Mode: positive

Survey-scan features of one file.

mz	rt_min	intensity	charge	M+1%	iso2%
347.169	4.62	8.9e1	-	-	-
581.160	4.63	8.1e1	1	33	-
323.127	4.64	1.2e2	-	-	-
503.192	4.65	7.2e2	1	29	-
311.129	4.65	2.2e2	-	-	-
669.172	4.65	1.2e2	-	-	-
520.192	4.65	1.1e2	-	-	-
593.154	4.66	2.4e2	1	31	-
341.140	4.66	1.7e2	1	22	-
757.199	4.67	4.6e2	-	-	-
787.209	4.68	2.4e2	1	38	19
463.124	4.71	8.3e2	1	23	-
449.109	4.73	6.0e2	1	23	-
339.074	4.74	2.6e2	-	-	-
479.122	4.76	1.0e2	-	-	-
321.063	4.77	2.0e2	-	-	-
801.232	4.77	9.4e1	-	-	-
802.230	4.85	3.8e3	1	25	6
741.203	4.85	5.2e3	1	33	10
177.055	4.85	9.5e1	-	-	-
493.134	4.86	8.7e2	1	26	7
331.080	4.86	8.6e2	1	19	-
772.217	4.87	4.9e3	1	23	5
1542.437	4.87	8.3e1	-	-	-
825.136	4.88	1.1e2	-	-	-
824.129	4.88	9.9e1	-	-	-
824.140	4.89	8.6e1	-	-	-
655.190	4.90	5.1e2	1	34	8
385.131	4.90	1.3e2	1	33	-
347.079	4.91	1.5e2	-	-	-
509.127	4.91	8.5e1	-	-	-
677.201	4.94	7.7e1	-	-	-
515.155	4.95	4.3e2	1	25	-
567.178	4.96	9.2e1	-	-	-
639.192	5.03	1.4e3	1	31	-
655.187	5.07	8.0e1	1	42	-
347.077	5.08	1.2e2	-	-	-
509.136	5.08	9.0e1	-	-	-
577.156	5.09	9.6e2	1	31	8
625.178	5.12	6.3e2	1	31	-
741.204	5.12	7.2e2	1	41	-
317.033	5.12	8.3e1	-	-	-
158.963	5.13	8.9e1	-	-	-
801.225	5.14	2.3e2	1	43	-
771.217	5.16	7.3e2	1	39	11
353.086	5.23	6.6e2	1	21	-
859.190	5.25	3.6e2	1	44	16
493.115	5.29	4.5e3	-	-	-
985.265	5.29	2.2e3	1	44	16
494.131	5.29	1.7e3	-	-	-
495.144	5.29	4.3e2	-	-	-
492.129	5.29	1.3e2	-	-	-
331.083	5.29	1.2e2	-	-	-
496.137	5.29	7.4e1	-	-	-
1038.180	5.30	1.1e2	1	93	-
214.181	5.32	1.8e2	1	16	-
463.125	5.33	5.3e2	1	24	-
507.115	5.33	8.5e1	-	-	-
659.193	5.46	9.0e1	-	-	-
659.204	5.47	9.2e1	-	-	-
744.223	5.48	1.0e2	-	-	-
744.217	5.50	1.2e2	-	-	-
493.134	5.51	7.7e2	1	29	-
331.086	5.51	8.6e1	-	-	-
745.203	5.52	2.0e2	-	-	-
754.266	5.52	1.3e2	-	-	-
746.197	5.52	8.7e1	1	36	-
719.220	5.53	1.1e3	1	33	13
689.210	5.53	8.7e2	1	37	9
515.159	5.53	3.7e2	1	28	-
759.217	5.53	8.0e1	-	-	-
719.228	5.63	1.4e2	-	-	-
659.201	5.64	1.9e2	1	33	-
599.312	5.64	7.6e1	-	-	-
801.227	5.67	4.7e2	1	40	-
567.175	5.68	1.1e2	-	-	-
689.210	5.72	9.9e2	1	35	-
771.223	5.73	1.1e2	1	48	-
213.150	5.77	8.8e1	-	-	-
411.040	5.78	3.4e2	1	20	-
579.137	5.80	1.8e2	1	39	-
557.167	5.83	3.7e2	1	37	-
211.135	5.99	7.7e1	-	-	-
699.200	6.06	1.1e2	-	-	-
659.201	6.07	8.5e1	1	37	-
689.213	6.12	2.1e2	1	32	12
158.963	6.23	1.1e2	1	10	-
689.213	6.27	7.8e1	-	-	-
430.135	6.32	9.6e1	1	36	-
778.239	6.37	7.8e1	-	-	-
762.236	6.38	6.1e2	-	-	-
801.224	6.38	1.3e2	-	-	-
796.274	6.39	3.3e2	-	-	-
796.269	6.40	3.1e2	1	44	16
801.231	6.40	1.5e2	1	40	-
873.181	6.41	1.2e2	1	47	-
761.232	6.42	1.6e3	-	-	-
557.166	6.42	7.3e2	1	32	-
763.240	6.42	1.7e2	-	-	-
141.961	6.88	9.3e1	-	-	-
113.965	6.94	8.0e1	-	-	-
599.307	7.03	7.9e1	-	-	-
141.961	7.08	7.6e1	-	-	-
331.081	7.10	6.1e2	-	-	-
332.089	7.10	1.3e2	-	-	-
715.369	7.11	8.1e1	-	-	-
352.227	7.11	7.6e1	-	-	-
364.138	7.12	2.0e2	-	-	-
294.219	7.13	1.0e2	-	-	-
527.157	7.14	3.5e2	1	31	-
383.155	7.14	1.1e2	1	27	-
385.158	7.17	8.3e1	-	-	-
276.207	7.18	1.9e2	-	-	-
266.061	7.18	9.6e1	-	-	-
710.372	7.19	6.2e2	1	65	20
195.139	7.19	2.3e2	-	-	-
713.383	7.19	1.7e2	1	48	37
149.133	7.19	8.1e1	1	17	-
275.198	7.20	7.4e2	-	-	-
293.211	7.20	5.3e2	1	20	-
351.216	7.20	2.9e2	1	27	-
364.135	7.20	2.2e2	1	28	-
195.136	7.20	2.0e2	-	-	-
383.152	7.20	1.3e2	-	-	-
266.065	7.20	9.9e1	-	-	-
527.157	7.34	2.0e2	1	35	-
141.963	7.37	8.4e1	-	-	-
353.229	7.52	2.1e2	-	-	-
266.064	7.53	9.5e1	-	-	-
366.150	7.53	9.8e1	-	-	-
307.088	7.55	1.1e2	-	-	-
612.300	7.56	1.1e2	1	50	-
165.129	7.56	8.4e1	-	-	-
307.092	7.59	1.0e2	-	-	-
385.174	7.59	9.8e1	-	-	-
366.154	7.59	9.4e1	-	-	-
296.234	7.62	1.2e2	1	16	-
387.173	7.62	8.3e1	-	-	-
714.405	7.64	6.7e2	1	73	23
598.319	7.64	3.6e2	1	58	16
195.138	7.64	3.5e2	-	-	-
353.232	7.64	3.3e2	-	-	-
277.218	7.64	3.2e2	1	20	-
719.413	7.64	1.2e2	-	-	-
601.326	7.64	1.0e2	-	-	-
385.168	7.64	9.7e1	1	30	-
213.151	7.64	9.0e1	-	-	-
507.370	7.64	8.0e1	-	-	-
354.243	7.64	7.4e1	-	-	-
295.228	7.64	5.3e2	-	-	-
717.418	7.64	2.6e2	-	-	-
149.133	7.64	1.5e2	1	10	-
238.067	7.70	1.4e2	-	-	-
269.089	7.72	1.5e2	1	17	68
180.148	7.73	1.0e2	-	-	-
179.141	7.74	5.1e2	-	-	-
482.234	7.74	4.8e2	1	43	12
161.131	7.74	3.8e2	-	-	-
279.094	7.74	1.4e2	1	22	-
485.243	7.74	9.2e1	-	-	-
197.154	7.75	1.6e2	1	15	-
141.959	7.80	7.3e1	-	-	-
301.257	7.91	8.3e1	-	-	-
549.308	7.99	4.1e2	1	31	-
567.320	8.01	1.9e2	-	-	-
301.254	8.01	1.1e2	-	-	-
638.246	8.02	1.4e2	-	-	-
531.300	8.02	8.1e1	-	-	-
158.963	8.08	1.3e2	-	-	-
141.961	8.26	1.0e2	-	-	-
158.963	8.42	1.3e2	-	-	-
141.959	8.73	8.1e1	-	-	-
409.168	9.18	7.9e1	-	-	-
387.182	9.19	6.4e2	1	26	-
432.241	9.19	1.5e2	1	28	-
418.226	9.19	1.1e2	1	28	-
404.213	9.19	7.8e1	-	-	-
105.072	9.20	9.8e1	-	-	-
158.963	9.54	1.1e2	-	-	-
141.962	9.55	9.2e1	-	-	-
141.962	9.78	8.1e1	-	-	-
183.082	9.95	7.9e1	-	-	-
141.961	10.12	8.1e1	-	-	-
158.963	10.14	1.1e2	-	-	-
415.219	10.14	8.4e1	-	-	-
113.966	10.14	7.8e1	-	-	-
415.212	10.16	9.9e1	1	35	-
346.298	10.25	7.4e1	-	-	-
476.280	10.31	9.9e1	-	-	-
141.962	10.32	8.3e1	-	-	-
112.017	10.36	7.7e1	-	-	-
497.314	10.40	1.5e2	1	34	-
659.369	10.40	1.4e2	-	-	-
261.225	10.40	7.8e1	1	28	-
730.292	10.41	1.8e2	1	51	24
354.277	10.41	1.1e2	-	-	-
367.153	10.42	1.2e2	-	-	-
404.341	10.43	8.4e1	-	-	-
520.286	10.43	7.3e1	-	-	-
158.964	10.45	9.1e1	-	-	-
518.324	10.56	1.5e3	1	30	-
141.962	10.60	7.3e1	-	-	-
261.223	10.65	9.7e1	1	25	-
367.148	10.65	9.3e1	-	-	-
353.270	10.66	5.3e2	1	27	-
699.362	10.66	2.4e2	1	40	-
694.406	10.66	2.3e2	1	48	10
335.260	10.66	9.8e1	1	36	-
705.336	10.66	7.5e1	2	80	-
730.290	10.67	2.2e2	1	53	23
141.960	10.73	8.1e1	-	-	-
476.279	10.76	5.1e2	1	26	8
158.963	10.77	7.8e1	-	-	-
141.963	10.87	9.1e1	-	-	-
520.274	10.91	1.0e2	-	-	-
141.961	10.95	9.8e1	1	10	27
141.964	10.98	7.8e1	-	-	-
277.215	11.03	7.4e2	-	-	-
278.222	11.04	1.8e2	-	-	-
278.225	11.04	1.7e2	1	14	-
505.260	11.21	1.3e2	1	30	-
333.244	11.22	4.7e2	1	25	-
337.277	11.27	7.8e1	1	32	-
522.320	11.33	2.9e2	-	-	-
633.213	11.37	7.5e1	-	-	-
523.295	11.39	8.7e1	-	-	-
635.211	11.40	8.3e1	1	44	-
561.268	11.40	7.7e1	-	-	-
579.287	11.41	2.8e2	1	40	-
522.293	11.45	3.9e2	-	-	-
478.292	11.53	1.5e3	1	27	6
487.248	11.56	3.8e2	1	28	15
469.240	11.56	2.1e2	1	37	-
505.258	11.56	8.1e1	-	-	-
520.336	11.58	3.1e3	1	33	7
507.277	11.59	8.2e1	-	-	-
335.262	11.60	2.8e2	1	30	-
560.380	11.60	8.8e1	1	46	-
546.361	11.60	8.3e1	-	-	-
537.306	11.63	1.5e2	1	38	-
537.309	11.64	1.6e2	-	-	-
354.279	11.64	1.2e2	-	-	-
261.223	11.64	1.1e2	-	-	-
353.270	11.65	4.5e2	1	25	-
532.351	11.65	9.0e1	1	42	-
335.259	11.79	8.6e1	-	-	-
337.278	11.80	1.3e2	-	-	-
279.235	11.80	2.4e2	1	21	-
522.287	11.84	2.6e2	1	31	7
496.345	11.91	1.6e2	-	-	-
335.267	11.99	2.9e2	-	-	-
433.243	12.00	9.0e1	-	-	-
489.271	12.01	1.1e2	-	-	-
484.385	12.06	1.6e2	1	32	-
313.248	12.06	8.2e1	-	-	-
291.258	12.08	7.8e1	-	-	-
445.316	12.08	1.2e2	1	30	-
336.292	12.08	1.0e2	-	-	-
410.351	12.09	1.2e2	1	23	-
445.322	12.09	1.1e2	-	-	-
423.337	12.09	1.0e2	-	-	-
379.310	12.10	1.8e2	-	-	-
440.362	12.10	1.8e2	1	32	-
396.337	12.10	1.5e2	-	-	-
424.363	12.10	1.3e2	1	29	-
468.392	12.10	8.0e1	-	-	-
335.277	12.11	2.9e2	-	-	-
401.290	12.11	2.2e2	1	25	-
357.263	12.11	1.6e2	1	26	-
380.337	12.11	1.6e2	-	-	-
366.326	12.11	1.1e2	-	-	-
454.298	12.17	4.2e2	1	23	5
496.340	12.22	1.5e3	1	27	6
579.302	12.28	1.1e2	1	30	-
522.360	12.29	3.7e2	1	28	-
480.312	12.53	7.7e1	-	-	-
522.359	12.57	4.8e2	1	32	-
531.408	13.04	8.6e1	1	39	-
337.277	13.06	2.6e2	-	-	-
417.241	13.31	1.1e2	-	-	-
337.277	13.32	2.5e2	-	-	-
417.247	13.37	7.7e1	-	-	-
539.196	13.65	1.7e2	-	-	-
466.266	13.65	1.1e2	-	-	-
541.193	13.65	7.9e1	1	38	-
483.274	13.67	1.6e2	-	-	-
337.282	13.67	9.8e1	1	25	-
302.980	13.67	1.0e2	-	-	-
965.539	13.68	1.8e2	-	-	-
311.257	13.69	9.4e2	-	-	-
539.192	13.69	1.9e2	1	37	-
505.257	13.69	1.7e2	1	30	-
465.264	13.70	4.0e2	-	-	-
447.253	13.70	2.9e2	1	26	-
312.264	13.70	2.2e2	1	20	-
466.273	13.71	9.9e1	-	-	-
270.097	13.72	1.1e2	-	-	-
417.247	13.73	7.7e1	-	-	-
336.328	13.74	1.6e2	-	-	-
524.375	13.82	9.3e1	1	34	-
184.986	13.99	7.3e1	-	-	-
139.992	14.03	8.0e1	-	-	-
485.116	14.07	1.1e2	1	49	37
371.102	14.07	9.1e1	-	-	-
445.122	14.08	1.7e2	-	-	-
446.127	14.08	8.8e1	-	-	-
352.325	14.15	1.6e2	-	-	-
279.230	14.16	6.1e2	-	-	-
335.153	14.16	2.5e2	1	19	43
280.238	14.17	1.4e2	-	-	-
711.469	14.23	1.2e2	1	45	-
733.456	14.23	9.2e1	-	-	-
531.408	14.24	2.0e2	1	40	-
549.419	14.24	8.3e1	-	-	-
270.099	14.24	7.7e1	-	-	-
448.262	14.27	9.3e1	-	-	-
448.256	14.32	1.1e2	-	-	-
313.277	14.54	1.4e2	-	-	-
256.262	14.63	4.4e2	-	-	-
655.346	14.66	7.7e1	-	-	-
637.306	14.67	1.2e3	1	33	9
682.365	14.67	2.5e2	1	37	-
654.330	14.67	2.0e2	-	-	-
737.370	14.67	1.7e2	1	56	-
659.287	14.67	1.3e2	1	37	-
668.359	14.67	7.4e1	-	-	-
540.198	14.68	7.6e1	-	-	-
539.193	14.72	2.5e2	-	-	-
483.275	14.72	1.0e2	-	-	-
467.279	14.72	8.1e1	-	-	-
447.250	14.73	8.8e2	1	26	-
311.259	14.74	2.8e2	-	-	-
965.540	14.74	1.5e2	1	49	-
271.096	14.75	8.8e1	-	-	-
465.260	14.76	8.9e2	1	26	-
270.097	14.76	1.9e2	-	-	-
540.192	14.76	9.5e1	-	-	-
540.200	14.79	1.1e2	-	-	-
466.267	14.80	2.0e2	-	-	-
139.989	14.83	9.1e1	-	-	-
505.255	14.84	2.6e2	-	-	-
467.272	14.84	8.4e1	-	-	-
541.192	14.86	1.5e2	-	-	-
467.278	14.86	8.8e1	1	22	-
282.280	14.88	3.0e2	1	21	-
541.202	14.89	1.4e2	-	-	-
354.339	14.98	1.4e2	-	-	-
282.282	15.00	7.6e1	-	-	-
337.170	15.01	2.0e2	1	25	43
336.327	15.03	8.7e1	-	-	-
140.996	15.05	8.3e1	-	-	-
507.277	15.09	1.2e2	-	-	-
308.297	15.11	1.8e2	-	-	-
184.986	15.11	1.2e2	-	-	-
100.509	15.13	2.6e2	-	-	-
313.274	15.14	2.5e2	-	-	-
139.988	15.15	2.0e2	-	-	-
140.995	15.15	9.4e1	-	-	-
143.961	15.17	1.3e2	-	-	-
141.982	15.17	1.1e2	-	-	-
112.518	15.18	1.0e2	-	-	-
111.015	15.20	8.5e2	-	-	-
113.016	15.20	1.0e2	-	-	-
111.521	15.21	1.6e2	-	-	-
112.015	15.22	4.5e2	-	-	-
243.887	15.23	1.0e2	-	-	-
100.012	15.23	7.9e1	-	-	-
140.996	15.30	8.4e1	-	-	-
554.174	15.31	6.5e2	-	-	-
555.178	15.31	3.9e2	-	-	-
556.177	15.31	2.8e2	1	33	-
504.112	15.31	7.6e1	-	-	-
371.097	15.32	1.6e3	1	40	27
559.130	15.32	1.4e3	1	44	35
593.275	15.32	1.2e3	1	36	11
582.207	15.32	5.8e2	1	55	41
519.140	15.32	5.1e2	1	53	46
568.194	15.32	4.5e2	1	51	33
537.151	15.32	2.2e2	-	-	-
575.107	15.32	1.8e2	1	54	42
355.072	15.32	1.8e2	-	-	-
223.063	15.32	1.7e2	-	-	-
538.157	15.32	1.3e2	-	-	-
503.110	15.32	1.2e2	-	-	-
507.270	15.39	2.0e2	-	-	-
140.995	15.42	7.9e1	-	-	-
334.312	15.42	1.5e2	-	-	-
143.961	15.45	9.9e1	-	-	-
507.274	15.49	1.6e2	-	-	-
334.315	15.52	9.3e1	-	-	-
141.983	15.53	8.3e1	-	-	-
593.277	15.59	7.6e1	-	-	-
552.550	15.66	7.5e1	1	43	-
243.887	15.68	8.8e1	-	-	-
338.342	15.69	3.8e2	1	23	-
406.331	15.69	2.0e2	1	34	-
384.353	15.70	1.4e2	-	-	-
576.548	15.73	7.5e1	-	-	-
143.961	15.75	8.8e1	-	-	-
354.195	15.81	7.9e1	-	-	-
